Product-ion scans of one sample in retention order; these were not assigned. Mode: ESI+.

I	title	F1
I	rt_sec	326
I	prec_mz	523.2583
77.0411 = 32
107.0500 = 41
107.0564 = 38
117.0718 = 27
131.0841 = 60
133.0854 = 21
145.0620 = 37
147.0790 = 22
159.0154 = 47
159.0800 = 335
195.0395 = 34
215.0789 = 119
253.1186 = 39
523.2610 = 999

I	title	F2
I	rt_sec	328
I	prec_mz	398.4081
59.0629 = 999
340.3545 = 81
398.4034 = 196

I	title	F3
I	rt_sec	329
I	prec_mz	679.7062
184.0731 = 999
185.0768 = 172
340.3560 = 345
679.7075 = 49

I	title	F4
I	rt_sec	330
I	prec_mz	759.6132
184.0728 = 691
264.2653 = 51
371.0456 = 80
540.4457 = 81
574.4875 = 84
618.4928 = 119
654.5295 = 116
672.5485 = 81
699.4355 = 41
699.5289 = 62
701.5543 = 999
701.5995 = 77
741.5110 = 42

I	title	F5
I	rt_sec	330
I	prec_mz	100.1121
53.0419 = 41
55.0572 = 999
83.0873 = 714
100.1147 = 564

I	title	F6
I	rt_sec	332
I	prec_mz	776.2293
223.0626 = 73
266.9978 = 89
281.0497 = 206
297.0818 = 63
341.0161 = 200
355.0691 = 496
371.1001 = 467
389.1091 = 34
429.0874 = 237
445.1190 = 265
503.1042 = 209
519.1375 = 62
741.1924 = 165
776.2299 = 999

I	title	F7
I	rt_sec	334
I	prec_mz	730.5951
59.0632 = 28
184.0773 = 55
264.2686 = 129
265.2734 = 105
339.2868 = 56
341.3054 = 27
492.4730 = 38
532.5358 = 59
549.5345 = 51
550.5437 = 136
654.5397 = 89
672.5301 = 42
712.5997 = 339
730.5965 = 999

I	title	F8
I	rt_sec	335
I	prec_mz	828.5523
184.0755 = 61
551.5021 = 999
711.5913 = 100
713.6036 = 80
811.5342 = 118
811.5691 = 89
828.5493 = 506

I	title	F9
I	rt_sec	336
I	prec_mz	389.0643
116.9682 = 277
134.9791 = 44
195.0363 = 999
371.0550 = 188
389.0651 = 65

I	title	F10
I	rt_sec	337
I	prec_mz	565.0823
195.0349 = 240
329.0027 = 114
353.0493 = 45
371.0542 = 999
565.0806 = 85

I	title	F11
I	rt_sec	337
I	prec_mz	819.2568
59.0631 = 105
133.1025 = 9
184.0732 = 28
437.3455 = 34
625.2243 = 41
739.5463 = 22
761.5757 = 124
819.2631 = 999

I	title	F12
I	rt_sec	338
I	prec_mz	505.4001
59.0631 = 978
505.3968 = 999

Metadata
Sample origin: Mus musculus
Run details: method: QTOF positive mode; time: 36 weeks of age; strain: BTBR; treatment: control diet; genotype: wild type; material: sciatic nerve
Project: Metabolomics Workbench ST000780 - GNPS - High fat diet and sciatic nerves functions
